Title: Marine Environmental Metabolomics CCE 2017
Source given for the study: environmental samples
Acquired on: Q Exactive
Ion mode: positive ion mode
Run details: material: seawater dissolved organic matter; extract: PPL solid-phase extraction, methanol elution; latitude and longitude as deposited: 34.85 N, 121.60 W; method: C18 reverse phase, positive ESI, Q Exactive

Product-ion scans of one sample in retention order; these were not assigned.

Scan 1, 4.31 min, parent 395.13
173.0958 [29];
183.1170 [22];
185.0968 [23];
189.0914 [26];
197.0962 [23];
199.1122 [26];
201.0913 [23];
213.1274 [26];
215.1069 [34];
227.1066 [29];
229.1222 [24];
241.1224 [32];
243.1010 [31];
243.1371 [22];
257.1169 [34];
267.1062 [22];
267.1371 [30];
271.1319 [30];
285.1119 [43];
285.1482 [35];
289.1070 [21];
295.1324 [26];
303.1231 [33];
313.1067 [28];
313.1429 [45];
317.1029 [22];
331.1177 [61];
331.1544 [45];
341.1387 [24];
349.1267 [43];
349.1651 [24];
359.1097 [40];
359.1558 [44];
377.1193 [68];
377.1697 [49];
395.1342 [100]

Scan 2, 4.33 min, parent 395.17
145.1010 [32];
147.0808 [31];
157.1011 [37];
171.1167 [36];
173.0956 [42];
185.0960 [31];
197.0966 [40];
199.1119 [37];
201.0906 [40];
211.1125 [40];
215.1066 [40];
225.1279 [35];
227.1060 [37];
229.1216 [36];
241.1223 [44];
253.1225 [34];
257.1173 [51];
267.1382 [37];
269.1170 [37];
271.0963 [38];
271.1318 [40];
285.1120 [74];
285.1479 [49];
289.1080 [35];
303.1227 [50];
313.1066 [61];
313.1429 [76];
317.1036 [34];
331.1175 [100];
331.1548 [73];
349.1293 [63];
359.1082 [52];
359.1546 [59];
377.1177 [90];
377.1698 [74];
395.1748 [97]

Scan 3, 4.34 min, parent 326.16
80.0496 [9];
88.0393 [10];
95.0855 [42];
105.0699 [5];
119.0855 [12];
126.0549 [6];
133.0648 [5];
133.1011 [13];
145.1012 [5];
147.0804 [7];
147.1167 [7];
152.0705 [8];
155.1066 [8];
157.1013 [7];
161.0962 [22];
165.0910 [8];
175.1118 [33];
185.0961 [5];
189.0910 [5];
191.1066 [9];
193.1223 [19];
198.0759 [5];
202.1225 [20];
203.1066 [30];
220.1332 [10];
221.1172 [6];
230.1175 [13];
234.1487 [7];
248.1280 [25];
262.1437 [5];
266.1386 [16];
276.1226 [5];
280.1539 [56];
294.1328 [12];
308.1490 [10];
326.1597 [100]

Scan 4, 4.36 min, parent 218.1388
95.0854 [9];
97.0648 [24];
113.0961 [10];
115.0754 [6];
137.0959 [1];
143.0703 [5];
155.1067 [100];
201.1120 [13]

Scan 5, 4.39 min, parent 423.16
109.0649 [36];
123.0805 [38];
157.1014 [51];
161.0964 [37];
173.0962 [38];
185.0962 [41];
187.0758 [37];
211.1123 [35];
215.1070 [38];
225.1279 [58];
227.1076 [49];
229.1230 [36];
239.1071 [44];
241.1231 [46];
243.1019 [35];
253.1220 [36];
257.1170 [37];
267.1018 [42];
267.1375 [46];
269.1168 [39];
281.1170 [40];
285.1123 [51];
295.1324 [50];
299.1277 [58];
313.1428 [73];
323.1277 [51];
331.1188 [41];
341.1385 [97];
359.1071 [57];
359.1515 [100];
369.1337 [51];
377.1175 [42];
377.1641 [60];
387.1454 [91];
405.1178 [74];
405.1610 [100]

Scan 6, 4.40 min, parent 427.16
83.0493 [36];
109.0649 [32];
119.0857 [32];
135.0806 [37];
173.0965 [35];
175.0758 [40];
185.0961 [36];
187.0755 [33];
189.0910 [37];
199.1123 [34];
201.0907 [34];
215.1072 [31];
217.0866 [35];
227.1070 [34];
231.1018 [33];
243.1015 [47];
253.1217 [30];
255.1385 [35];
257.1174 [64];
261.1125 [33];
271.1334 [33];
281.1165 [34];
285.1117 [37];
289.1068 [31];
299.1274 [64];
303.1226 [36];
317.1384 [72];
327.1224 [67];
327.1591 [31];
331.1174 [33];
345.1343 [100];
363.1449 [80];
373.1280 [62];
391.1392 [80];
392.1383 [32];
409.1505 [70]

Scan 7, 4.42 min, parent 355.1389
119.0857 [32];
133.1010 [30];
135.0806 [31];
157.1012 [35];
159.1166 [35];
161.0959 [45];
171.1172 [33];
173.0959 [38];
175.0759 [30];
175.1115 [33];
177.0911 [32];
185.0959 [36];
187.1119 [38];
189.0907 [41];
191.1068 [39];
201.1277 [35];
203.1069 [62];
213.0922 [31];
217.1226 [48];
227.1068 [48];
231.1015 [59];
245.1169 [82];
249.1103 [41];
259.0974 [30];
263.1273 [45];
273.1122 [87];
273.1477 [30];
277.1073 [38];
291.1229 [100];
301.1068 [36];
309.1338 [49];
319.1178 [71];
319.1543 [40];
320.1138 [39];
337.1289 [94];
355.1372 [56]

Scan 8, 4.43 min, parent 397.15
109.0646 [31];
123.0803 [31];
157.1014 [30];
161.0964 [40];
171.1162 [31];
173.0957 [39];
185.0959 [36];
187.1115 [31];
189.0903 [32];
199.1117 [34];
201.0909 [37];
203.1067 [35];
213.0918 [31];
215.1078 [34];
217.1225 [34];
227.1069 [59];
241.1231 [45];
243.1379 [30];
245.1168 [41];
255.1024 [40];
269.1171 [54];
271.1327 [38];
273.1117 [53];
287.1274 [68];
291.1230 [33];
297.1116 [38];
305.1377 [42];
315.1223 [97];
333.1338 [100];
337.1289 [35];
343.1185 [38];
351.1448 [55];
361.1289 [87];
361.1685 [32];
379.1375 [95];
397.1441 [66]

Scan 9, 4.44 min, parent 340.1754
82.0654 [2];
88.0394 [30];
94.0652 [6];
95.0855 [28];
99.0804 [2];
102.0551 [3];
108.0807 [3];
119.0856 [4];
123.0804 [3];
126.0549 [4];
140.0707 [4];
145.1009 [2];
155.1067 [7];
161.0964 [2];
166.0863 [5];
173.0963 [3];
175.1117 [2];
186.0763 [2];
187.1117 [2];
188.1067 [3];
191.1066 [3];
203.1068 [2];
205.1228 [2];
206.1173 [2];
212.0918 [5];
216.1384 [9];
234.1490 [4];
244.1331 [4];
248.1643 [3];
262.1435 [6];
280.1538 [12];
294.1694 [65];
308.1483 [4];
322.1297 [2];
322.1652 [5];
340.1759 [100]

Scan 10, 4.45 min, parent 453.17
109.0648 [45];
151.0754 [37];
163.0757 [37];
173.0961 [44];
175.0757 [36];
185.0965 [36];
201.0915 [53];
211.1113 [38];
229.1222 [40];
231.1017 [37];
253.1228 [49];
255.1372 [36];
257.1179 [42];
269.1177 [55];
271.1329 [41];
273.1115 [37];
283.1329 [45];
285.1122 [45];
297.1486 [37];
311.1268 [42];
315.1228 [38];
325.1434 [63];
329.1393 [41];
343.1186 [48];
343.1552 [46];
353.1386 [77];
371.1111 [53];
371.1501 [100];
389.1219 [49];
389.1636 [79];
399.1436 [47];
417.1571 [91];
435.1275 [58];
435.1771 [58];
435.3307 [75];
447.3473 [49]

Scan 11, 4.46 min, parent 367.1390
109.0648 [29];
145.1010 [30];
157.1011 [36];
161.0960 [33];
171.1164 [34];
173.0961 [32];
187.1122 [38];
189.0913 [33];
199.1116 [38];
201.0907 [36];
203.1066 [29];
211.1123 [31];
213.1271 [32];
215.1070 [58];
217.1217 [35];
229.0856 [33];
229.1222 [53];
239.1072 [30];
243.1013 [45];
243.1386 [31];
257.1173 [65];
257.1527 [31];
259.1332 [34];
261.1123 [44];
275.1282 [55];
285.1122 [64];
285.1481 [50];
289.1079 [29];
303.1228 [100];
303.1578 [35];
313.1392 [29];
321.1342 [58];
331.1175 [73];
331.1546 [56];
349.1303 [96];
349.1693 [43]

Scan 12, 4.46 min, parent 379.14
157.1014 [18];
171.1167 [18];
173.0963 [19];
183.1170 [16];
185.0966 [21];
196.0608 [19];
199.1118 [20];
211.1124 [20];
213.0905 [21];
213.1272 [19];
225.1279 [19];
227.1073 [28];
229.1215 [18];
241.1223 [29];
243.1383 [19];
245.1174 [18];
255.1019 [23];
255.1375 [17];
269.1181 [32];
269.1513 [22];
271.1328 [18];
273.1120 [23];
287.1276 [31];
297.1122 [33];
297.1479 [29];
315.1238 [46];
315.1594 [28];
325.1437 [21];
333.1346 [36];
343.1178 [30];
343.1557 [38];
347.1224 [33];
347.1608 [44];
361.1262 [55];
361.1732 [33];
379.1398 [100]

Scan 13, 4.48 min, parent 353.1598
109.0649 [30];
145.1014 [35];
157.1016 [35];
159.0807 [33];
159.1170 [37];
173.0960 [40];
177.0912 [34];
185.0961 [31];
187.1117 [46];
189.0910 [37];
199.1120 [40];
201.0913 [41];
201.1271 [38];
203.1061 [31];
215.1069 [51];
217.1222 [30];
229.0863 [34];
229.1218 [53];
243.1013 [59];
243.1382 [52];
247.1333 [36];
261.1125 [54];
261.1465 [31];
271.0965 [36];
271.1325 [65];
275.1279 [38];
289.1070 [71];
289.1434 [100];
299.1273 [40];
307.1180 [41];
307.1542 [45];
317.1020 [47];
317.1385 [93];
335.1126 [71];
335.1513 [92];
353.1613 [96]

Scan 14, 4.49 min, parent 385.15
83.0494 [35];
95.0493 [43];
107.0856 [38];
109.0649 [34];
123.0805 [46];
133.1013 [34];
157.1013 [35];
161.0961 [33];
163.0757 [33];
171.1169 [39];
173.0963 [33];
175.0754 [36];
177.0909 [36];
187.1114 [35];
191.0703 [33];
191.1064 [36];
201.0910 [39];
203.1070 [38];
215.1070 [67];
217.1220 [38];
219.1017 [38];
229.1231 [46];
233.1171 [40];
243.1021 [33];
257.1170 [54];
259.1335 [34];
261.1126 [55];
275.1280 [65];
285.1120 [43];
289.1070 [40];
303.1224 [100];
307.1178 [43];
321.1339 [87];
331.1177 [61];
349.1284 [89];
367.1367 [71]

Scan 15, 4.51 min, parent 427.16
109.0650 [40];
123.0805 [32];
135.0807 [36];
147.0806 [30];
173.0957 [32];
177.0913 [32];
185.0960 [33];
187.1122 [34];
189.0908 [29];
199.1108 [40];
203.1070 [36];
213.1276 [28];
215.1068 [33];
217.0863 [35];
217.1212 [42];
227.1069 [40];
229.1220 [43];
245.1166 [33];
257.1165 [28];
271.0966 [30];
271.1324 [52];
285.1121 [41];
299.1270 [47];
303.1225 [36];
317.1380 [64];
327.1227 [44];
331.1179 [39];
335.1505 [35];
345.1337 [100];
345.1712 [33];
349.1292 [42];
363.1444 [97];
373.1272 [47];
381.1573 [29];
391.1370 [85];
409.1519 [79]

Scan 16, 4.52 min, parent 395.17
109.0648 [32];
157.1010 [35];
187.1119 [34];
199.1115 [40];
211.1127 [32];
213.0913 [31];
215.1068 [43];
225.1281 [33];
227.1073 [41];
229.1219 [37];
243.1014 [43];
243.1379 [33];
253.1229 [33];
257.1173 [58];
267.1034 [35];
267.1376 [37];
269.1176 [38];
271.0980 [37];
271.1305 [41];
285.1120 [55];
285.1483 [44];
289.1122 [34];
289.1446 [32];
303.1225 [55];
313.1061 [57];
313.1429 [87];
331.1174 [71];
331.1542 [77];
341.1393 [46];
349.1288 [60];
349.1681 [36];
359.1123 [48];
359.1503 [79];
377.1155 [61];
377.1663 [93];
395.1723 [100]

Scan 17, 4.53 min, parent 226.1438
79.0542 [6];
81.0697 [4];
88.8946 [1];
93.0700 [18];
95.0489 [2];
95.0853 [1];
105.0111 [1];
105.0696 [2];
107.0852 [8];
109.0643 [2];
110.0595 [1];
121.0646 [2];
121.1012 [29];
123.1166 [1];
124.0752 [5];
124.1115 [1];
131.0856 [16];
138.0909 [6];
148.1119 [9];
149.0961 [20];
152.0699 [2];
152.1063 [2];
162.0549 [9];
166.0856 [4];
166.1227 [100];
167.1059 [2];
180.1015 [5];
180.1376 [4];
180.1736 [2];
184.0963 [4];
190.0849 [1];
194.0800 [5];
208.0981 [7];
208.1332 [56];
208.1685 [6];
226.1427 [54]

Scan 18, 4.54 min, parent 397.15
123.0805 [36];
145.1011 [32];
157.1016 [33];
173.0959 [33];
187.1123 [33];
189.0916 [33];
199.1114 [35];
201.1274 [34];
203.1056 [41];
215.1071 [32];
217.1221 [35];
227.1066 [53];
229.1217 [34];
231.1017 [36];
241.1223 [42];
243.1378 [38];
245.1170 [39];
255.1020 [34];
259.1340 [38];
269.1176 [39];
271.1328 [39];
273.1118 [52];
287.1276 [78];
297.1120 [41];
301.1070 [34];
305.1390 [49];
315.1224 [85];
315.1583 [43];
319.1185 [35];
333.1337 [100];
333.1697 [34];
343.1185 [33];
343.1539 [37];
351.1448 [43];
361.1290 [94];
379.1370 [88]

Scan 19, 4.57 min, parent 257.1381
81.0697 [4];
91.0541 [5];
93.0699 [7];
95.0490 [4];
95.0855 [5];
97.0649 [8];
105.0701 [10];
107.0855 [5];
109.0643 [3];
109.1014 [5];
113.0598 [4];
119.0856 [33];
121.1012 [7];
123.0803 [16];
133.1013 [16];
135.0804 [5];
137.0961 [78];
143.0858 [6];
147.0806 [23];
151.0745 [4];
151.1119 [13];
153.0910 [11];
161.0962 [23];
165.0911 [100];
175.1114 [4];
179.1067 [25];
183.1016 [85];
189.0911 [16];
193.1222 [12];
197.1162 [6];
203.1058 [3];
207.1018 [32];
221.1174 [44];
225.1131 [7];
239.1275 [12];
242.1061 [6]

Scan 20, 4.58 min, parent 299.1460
81.0701 [7];
105.0700 [8];
107.0857 [8];
109.0647 [9];
119.0859 [10];
121.1009 [7];
123.0804 [8];
133.1011 [8];
135.0803 [9];
145.1016 [8];
147.0806 [8];
149.0961 [8];
161.0964 [9];
163.1119 [8];
165.0912 [9];
175.0746 [9];
175.1122 [9];
189.0915 [13];
189.1275 [9];
193.0859 [15];
193.1225 [8];
203.1067 [7];
207.1015 [13];
217.0862 [9];
217.1221 [10];
221.0816 [9];
221.1158 [8];
235.0959 [12];
235.1331 [11];
245.1176 [8];
253.1049 [10];
263.0912 [8];
263.1265 [15];
281.1004 [7];
281.1383 [10];
299.1455 [100]

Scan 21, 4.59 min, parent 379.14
157.1013 [19];
173.0956 [19];
183.1169 [18];
195.1171 [17];
199.1110 [19];
201.0911 [19];
211.1117 [16];
213.1272 [17];
215.1065 [17];
225.1283 [15];
227.1071 [30];
229.1223 [19];
241.1222 [34];
243.1386 [18];
245.1161 [20];
255.0999 [19];
255.1372 [21];
259.1329 [18];
269.1173 [34];
269.1532 [21];
271.1332 [16];
273.1132 [21];
273.1463 [21];
287.1273 [34];
297.1120 [25];
297.1487 [26];
301.1436 [16];
315.1224 [40];
315.1590 [34];
325.1436 [19];
333.1345 [35];
343.1181 [30];
343.1556 [30];
361.1294 [50];
361.1682 [45];
379.1382 [100]

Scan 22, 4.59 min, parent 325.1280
107.0856 [33];
119.0853 [36];
123.0801 [28];
133.1011 [27];
145.1013 [41];
149.0960 [28];
157.1013 [36];
159.0808 [27];
159.1168 [35];
161.0964 [36];
173.0963 [49];
175.1121 [37];
177.0908 [30];
187.1117 [39];
189.1277 [26];
191.1065 [47];
199.1119 [32];
201.0911 [42];
205.0847 [30];
205.1220 [32];
215.1071 [62];
217.1227 [44];
219.1011 [57];
233.1163 [55];
243.1012 [49];
243.1386 [28];
247.0952 [42];
261.1117 [100];
261.1468 [39];
265.1050 [30];
279.1230 [76];
289.1072 [51];
289.1431 [42];
307.1178 [93];
307.1553 [48];
325.1284 [96]

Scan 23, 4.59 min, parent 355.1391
119.0858 [27];
135.0805 [28];
145.1012 [29];
159.1168 [28];
161.0960 [31];
162.0913 [59];
163.0752 [28];
171.1172 [30];
173.0966 [33];
175.0753 [31];
175.1118 [30];
177.0902 [28];
185.0961 [27];
187.1119 [34];
189.0908 [49];
191.1069 [29];
199.1118 [36];
203.1068 [49];
217.0862 [33];
217.1220 [43];
227.1065 [38];
231.1013 [45];
245.1169 [78];
249.1111 [32];
255.1025 [27];
263.1268 [45];
273.1119 [69];
273.1478 [34];
277.1074 [35];
291.1226 [100];
301.1065 [29];
301.1424 [34];
309.1335 [46];
319.1174 [75];
319.1540 [38];
337.1285 [87]

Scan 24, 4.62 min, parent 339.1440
107.0854 [26];
119.0856 [26];
145.1013 [34];
147.0806 [24];
149.0960 [24];
157.1011 [34];
159.1171 [35];
161.0960 [27];
171.1171 [25];
173.0962 [43];
175.1122 [32];
185.0961 [25];
187.1121 [37];
189.0911 [30];
201.0908 [31];
201.1269 [30];
203.1066 [39];
205.1229 [24];
215.1072 [43];
219.1016 [30];
229.1223 [58];
231.1378 [31];
233.1170 [42];
247.0951 [26];
247.1327 [40];
257.1166 [58];
257.1537 [27];
261.1112 [28];
275.1268 [90];
279.1230 [25];
293.1379 [57];
303.1218 [70];
303.1581 [43];
321.1334 [100];
321.1696 [39];
339.1443 [83]

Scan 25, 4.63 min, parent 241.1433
83.0493 [6];
85.0284 [16];
85.0650 [10];
93.0699 [7];
95.0854 [7];
99.0441 [34];
107.0855 [52];
111.0802 [6];
121.0649 [7];
121.1012 [16];
123.0805 [10];
125.0595 [8];
125.0961 [78];
135.0806 [10];
137.0960 [6];
139.0753 [26];
139.1114 [7];
145.1009 [13];
149.0597 [17];
149.0963 [11];
159.1166 [6];
163.0754 [15];
163.1117 [14];
165.0910 [7];
167.0703 [85];
177.0911 [13];
177.1273 [6];
181.0862 [11];
181.1220 [15];
183.1018 [21];
187.1113 [7];
195.1016 [11];
205.1223 [88];
223.0995 [11];
223.1330 [100];
241.1418 [12]

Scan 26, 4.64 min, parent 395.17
107.0855 [32];
157.1015 [36];
171.1166 [46];
173.0960 [37];
185.0963 [32];
199.1119 [46];
201.0908 [38];
211.1124 [33];
215.1068 [40];
225.1271 [45];
229.1225 [52];
239.1069 [38];
241.1224 [44];
243.1012 [40];
253.1225 [42];
257.1169 [52];
267.1379 [50];
271.1332 [48];
285.1122 [57];
285.1484 [57];
287.1279 [34];
289.1429 [35];
303.1225 [49];
303.1590 [34];
313.1065 [55];
313.1429 [79];
317.1389 [36];
331.1171 [86];
331.1548 [86];
341.1383 [54];
349.1285 [68];
359.1121 [57];
359.1495 [67];
377.1173 [92];
377.1681 [78];
395.1728 [100]

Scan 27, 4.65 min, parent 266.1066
134.0460 [3];
165.0229 [2];
182.0494 [100];
194.0493 [3];
205.0543 [2];
231.0698 [8];
248.0962 [16];
266.1066 [54]

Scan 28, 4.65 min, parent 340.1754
80.0497 [8];
88.0394 [53];
95.0855 [29];
102.0549 [8];
119.0854 [8];
126.0550 [7];
128.0706 [4];
145.1013 [5];
152.0706 [8];
155.1066 [7];
157.1013 [7];
161.0962 [12];
173.0962 [5];
175.1118 [12];
185.0965 [4];
189.0909 [5];
191.1066 [9];
192.1014 [4];
193.1230 [6];
202.1226 [16];
203.1065 [12];
220.1334 [7];
221.1172 [4];
226.1440 [8];
230.1174 [10];
234.1484 [7];
248.1279 [13];
262.1434 [8];
276.1253 [4];
280.1539 [51];
294.1339 [4];
308.1489 [6];
322.1299 [8];
322.1655 [11];
323.1495 [5];
340.1758 [100]

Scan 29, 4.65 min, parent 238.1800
79.0543 [2];
81.0700 [7];
84.0809 [1];
91.0543 [2];
93.0699 [8];
95.0855 [5];
99.0440 [2];
105.0699 [11];
107.0855 [14];
109.0647 [2];
119.0855 [28];
121.0649 [1];
121.1012 [6];
123.0804 [3];
123.1169 [2];
124.0757 [3];
124.1121 [4];
133.1012 [9];
135.0804 [3];
141.0911 [2];
143.0856 [2];
147.0805 [7];
147.1168 [2];
153.0909 [3];
157.1012 [2];
159.1169 [7];
161.0962 [5];
161.1325 [41];
165.0910 [6];
175.1120 [2];
175.1481 [5];
185.1325 [5];
203.1432 [9];
220.1693 [2];
221.1537 [8];
238.1801 [100]

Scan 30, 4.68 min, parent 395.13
109.0648 [33];
157.1011 [27];
173.0963 [29];
183.1167 [26];
185.0962 [27];
187.1120 [29];
199.1114 [28];
201.0913 [28];
211.1116 [30];
215.1068 [39];
225.1274 [27];
229.1216 [35];
239.1073 [30];
241.1226 [32];
243.1007 [31];
243.1380 [36];
257.1177 [44];
267.1368 [28];
269.1521 [29];
271.1317 [31];
285.1121 [44];
285.1478 [52];
295.1320 [33];
303.1226 [34];
313.1063 [37];
313.1428 [66];
331.1175 [60];
331.1545 [70];
341.1395 [38];
349.1273 [36];
349.1666 [26];
359.1118 [32];
359.1492 [73];
377.1230 [63];
377.1631 [79];
395.1322 [100]

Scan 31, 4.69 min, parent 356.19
107.0853 [3];
109.0643 [3];
159.1168 [3];
171.1161 [3];
175.1107 [3];
177.0904 [4];
181.0714 [4];
187.1109 [3];
189.0903 [3];
201.0902 [3];
203.1056 [3];
208.1194 [80];
215.1067 [5];
229.1205 [4];
231.1363 [3];
247.1314 [3];
250.1303 [11];
257.1153 [4];
261.1105 [3];
274.1117 [5];
275.1262 [7];
279.1224 [3];
292.1215 [5];
293.1364 [8];
303.1201 [8];
303.1573 [5];
320.1162 [4];
321.0966 [3];
321.1310 [14];
321.1684 [3];
324.1685 [8];
338.1253 [7];
338.1601 [5];
339.1061 [4];
339.1417 [11];
356.1900 [100]

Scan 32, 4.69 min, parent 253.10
93.0700 [2];
95.0489 [2];
95.0855 [2];
105.0697 [2];
107.0467 [100];
107.0853 [3];
119.0855 [3];
121.1009 [3];
123.0805 [3];
133.1016 [3];
135.0802 [2];
143.0856 [2];
145.1012 [2];
147.0806 [3];
147.1168 [2];
149.0963 [2];
151.0760 [2];
161.0961 [4];
163.1117 [2];
165.0907 [2];
175.0754 [2];
175.1113 [2];
177.0888 [21];
179.1066 [2];
189.0913 [3];
189.1272 [2];
193.0852 [3];
193.1223 [3];
194.1536 [2];
195.0992 [9];
207.1014 [4];
217.0862 [2];
217.1223 [3];
235.0963 [4];
235.1322 [6];
236.1760 [2]

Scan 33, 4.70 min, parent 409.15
109.0650 [22];
157.1015 [23];
173.0962 [21];
185.0967 [20];
197.0956 [19];
199.1115 [20];
211.1118 [24];
225.1277 [20];
227.1069 [24];
239.1074 [21];
241.1210 [21];
253.1224 [25];
255.1375 [24];
257.1171 [22];
271.1330 [23];
281.1172 [26];
283.1331 [22];
285.1119 [25];
299.1279 [45];
299.1641 [23];
301.1434 [22];
303.1231 [26];
317.1393 [27];
327.1229 [43];
327.1599 [26];
331.1187 [19];
345.1343 [52];
345.1707 [23];
349.1284 [20];
355.1179 [20];
363.1450 [39];
373.1259 [40];
373.1693 [26];
391.1354 [50];
391.1877 [27];
409.1462 [100]

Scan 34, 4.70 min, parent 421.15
107.0855 [12];
109.0649 [12];
145.1015 [12];
157.1015 [13];
173.0963 [12];
207.1169 [12];
211.1112 [12];
223.1127 [12];
225.1277 [13];
227.1069 [12];
241.1232 [14];
251.1434 [13];
253.1231 [14];
255.1381 [16];
265.1223 [17];
267.1385 [15];
269.1175 [18];
271.1332 [11];
283.1332 [16];
293.1531 [13];
295.1323 [12];
311.1275 [19];
311.1645 [17];
313.1429 [12];
315.1225 [13];
329.1390 [28];
339.1276 [21];
339.1591 [20];
357.1328 [31];
357.1708 [22];
375.1438 [22];
385.1239 [16];
385.1711 [18];
403.1335 [43];
403.1891 [22];
421.1491 [100]

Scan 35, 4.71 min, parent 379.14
157.1011 [20];
169.1007 [14];
173.0962 [15];
185.0959 [14];
195.1172 [14];
199.1115 [17];
211.1119 [15];
215.1066 [16];
225.1282 [16];
227.1070 [22];
229.1224 [14];
241.1229 [19];
243.1372 [14];
245.1164 [15];
255.1010 [15];
255.1389 [18];
269.1176 [22];
269.1522 [19];
271.1332 [14];
273.1128 [17];
273.1450 [15];
287.1279 [32];
297.1118 [24];
297.1480 [24];
301.1082 [15];
315.1228 [36];
315.1594 [33];
319.1185 [15];
325.1438 [15];
333.1342 [35];
333.1719 [17];
343.1180 [20];
343.1548 [28];
361.1293 [42];
361.1680 [40];
379.1385 [100]

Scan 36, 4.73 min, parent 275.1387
101.0596 [1];
187.1120 [1];
197.0828 [1];
200.0942 [2];
201.1052 [1];
212.1072 [11];
212.1361 [1];
213.0661 [1];
214.1256 [1];
227.0816 [2];
228.0894 [26];
229.0976 [31];
229.1339 [7];
239.1183 [4];
240.1023 [3];
241.0973 [2];
242.1051 [39];
257.1285 [100];
275.1382 [42]

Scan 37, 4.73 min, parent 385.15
107.0857 [39];
109.0649 [37];
123.0807 [33];
133.1010 [31];
149.0598 [33];
159.0806 [35];
159.1167 [32];
163.0757 [35];
173.0966 [41];
187.1117 [40];
189.0914 [33];
201.0916 [34];
203.1060 [37];
205.0862 [40];
215.1068 [46];
217.0862 [32];
217.1220 [46];
219.1012 [36];
229.0863 [31];
229.1229 [43];
243.1016 [36];
257.1173 [52];
261.1121 [40];
275.1281 [56];
285.1123 [41];
289.1073 [35];
303.1226 [87];
303.1589 [48];
307.1171 [33];
321.1335 [100];
331.1174 [50];
331.1552 [34];
339.1440 [34];
349.1281 [64];
349.1646 [36];
367.1373 [62]

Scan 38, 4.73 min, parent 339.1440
109.0649 [34];
119.0857 [29];
123.0806 [27];
133.1013 [32];
145.1010 [34];
157.1013 [34];
159.0802 [28];
159.1171 [31];
161.0960 [26];
171.1172 [29];
173.0961 [32];
175.1118 [30];
187.1114 [48];
201.0908 [30];
201.1277 [39];
203.1070 [31];
205.1225 [34];
211.1122 [28];
213.1275 [29];
215.1070 [60];
219.1011 [28];
229.1226 [70];
231.1380 [31];
233.1172 [45];
247.0955 [29];
247.1325 [43];
257.1170 [57];
257.1527 [31];
261.1112 [33];
272.0917 [70];
275.1279 [100];
293.1390 [58];
303.1226 [61];
303.1588 [35];
321.1342 [82];
339.1444 [87]

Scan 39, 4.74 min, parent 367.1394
133.1012 [29];
145.1014 [30];
157.1015 [40];
159.0806 [30];
171.1171 [47];
173.0964 [45];
183.1166 [30];
187.1125 [43];
189.0912 [32];
197.0963 [30];
199.1120 [30];
201.0911 [37];
201.1270 [31];
213.1268 [37];
215.1073 [56];
229.1227 [48];
231.1372 [30];
239.1431 [29];
243.1013 [45];
243.1379 [37];
257.1173 [69];
259.1331 [36];
261.1112 [34];
267.1380 [30];
275.1281 [53];
285.1119 [66];
285.1486 [55];
289.1081 [33];
303.1227 [100];
303.1584 [49];
313.1430 [36];
321.1342 [71];
331.1172 [62];
331.1548 [64];
349.1294 [99];
349.1670 [63]

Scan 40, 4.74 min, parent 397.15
109.0649 [41];
173.0962 [44];
177.0913 [33];
185.0963 [35];
189.0916 [31];
199.1120 [31];
201.1281 [33];
203.1066 [34];
213.0919 [37];
215.1067 [40];
227.1073 [45];
229.1231 [40];
231.1014 [42];
241.1230 [42];
243.1378 [36];
245.1180 [41];
255.1019 [36];
259.1322 [39];
269.1173 [41];
271.1330 [32];
273.1118 [49];
287.1279 [60];
291.1232 [34];
305.1385 [37];
315.1225 [76];
315.1588 [56];
319.1187 [51];
333.1336 [100];
333.1701 [33];
343.1178 [38];
351.1450 [48];
361.1258 [73];
361.1684 [48];
365.1336 [50];
379.1374 [80];
397.1443 [78]
